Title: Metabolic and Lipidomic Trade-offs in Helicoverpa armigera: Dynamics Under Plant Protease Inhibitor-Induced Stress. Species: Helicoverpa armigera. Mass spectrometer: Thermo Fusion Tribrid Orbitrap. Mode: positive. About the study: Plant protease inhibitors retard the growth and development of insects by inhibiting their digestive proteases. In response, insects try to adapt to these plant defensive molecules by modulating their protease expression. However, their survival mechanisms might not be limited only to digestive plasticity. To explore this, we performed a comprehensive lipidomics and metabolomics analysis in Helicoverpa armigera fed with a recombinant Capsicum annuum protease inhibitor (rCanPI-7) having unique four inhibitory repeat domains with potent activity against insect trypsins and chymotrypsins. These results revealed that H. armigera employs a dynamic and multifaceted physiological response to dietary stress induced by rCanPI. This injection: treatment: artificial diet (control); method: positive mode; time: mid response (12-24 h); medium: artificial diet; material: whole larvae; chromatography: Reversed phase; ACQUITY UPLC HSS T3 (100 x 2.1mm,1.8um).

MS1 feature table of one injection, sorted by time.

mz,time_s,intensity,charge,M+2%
468.365,337,9.1e4,1,-
697.532,337,6.4e4,1,-
348.309,337,4.8e4,-,-
771.525,339,7.9e4,1,-
262.886,339,5.1e4,-,-
394.329,340,5.0e5,1,-
357.298,340,1.7e5,-,-
339.287,340,1.3e5,-,-
354.298,340,9.0e4,-,-
601.331,340,7.5e4,1,-
490.347,340,7.3e4,-,-
295.261,342,9.6e5,1,-
263.235,342,6.4e5,1,-
709.555,342,5.7e5,1,11
281.246,342,2.7e5,1,-
299.256,342,2.4e5,1,-
596.376,342,1.8e5,1,-
735.571,342,1.8e5,1,-
341.303,342,1.4e5,1,-
386.324,342,1.3e5,1,-
335.253,342,1.3e5,-,-
330.298,342,1.1e5,-,-
245.225,342,1.1e5,-,-
357.277,342,8.6e4,-,-
303.230,342,5.4e4,-,-
497.359,342,4.8e4,-,-
560.428,344,9.7e5,1,9
225.147,344,2.7e5,1,-
425.339,344,2.0e5,1,-
373.308,344,1.7e5,1,-
554.438,344,1.5e5,1,-
419.328,344,1.4e5,1,-
672.522,344,1.2e5,1,-
834.580,344,1.0e5,1,-
231.209,344,9.3e4,-,-
515.370,344,9.2e4,1,-
546.412,344,9.1e4,-,-
409.344,344,7.5e4,-,-
343.261,344,7.1e4,-,-
817.574,344,6.6e4,-,-
411.323,344,6.3e4,-,-
358.329,344,5.9e4,-,-
275.199,344,5.1e4,-,-
327.230,344,4.8e4,-,-
319.188,346,1.3e5,-,-
445.365,346,9.6e4,-,-
355.261,346,8.2e4,1,-
353.339,346,6.3e4,-,-
369.276,346,6.3e4,-,-
667.475,346,5.9e4,2,-
381.277,346,5.3e4,-,-
689.490,346,5.0e4,2,-
543.329,346,4.2e4,-,-
559.334,348,2.3e5,1,-
832.566,348,1.8e5,-,-
467.276,348,1.7e5,1,-
688.402,348,4.4e4,-,-
438.293,348,4.4e4,-,-
553.326,350,3.9e5,1,-
559.407,350,2.7e5,1,-
723.548,350,2.3e5,1,-
489.258,350,1.1e5,-,-
416.311,350,9.1e4,-,-
717.539,350,8.1e4,1,-
347.313,350,4.7e4,-,-
421.251,351,2.9e5,1,-
745.530,351,2.1e5,1,-
546.350,351,2.0e5,1,-
770.492,351,5.5e4,-,-
530.403,351,5.3e4,-,-
523.396,353,1.8e5,-,-
423.378,353,1.5e5,-,-
441.250,353,1.5e5,1,-
327.302,353,1.5e5,-,-
719.515,353,9.4e4,1,-
679.522,353,8.1e4,1,-
458.397,353,7.3e4,-,-
509.237,353,7.2e4,-,-
743.555,353,6.9e4,-,-
285.256,353,6.0e4,-,-
476.407,353,5.7e4,-,-
835.524,353,5.5e4,-,-
574.452,353,5.3e4,-,-
703.521,353,5.1e4,-,-
265.251,353,5.0e4,-,-
571.432,353,4.6e4,-,-
273.219,355,9.3e5,1,-
483.380,355,9.0e5,1,6
629.435,355,6.8e5,1,-
1023.757,355,5.2e5,1,31
325.287,355,3.9e5,1,-
257.225,355,3.7e5,1,-
337.287,355,3.1e5,1,-
395.365,355,2.8e5,1,-
465.370,355,2.8e5,1,-
271.240,355,2.7e5,1,-
355.297,355,2.6e5,1,-
255.209,355,2.5e5,1,-
283.240,355,2.5e5,-,-
341.282,355,2.5e5,1,-
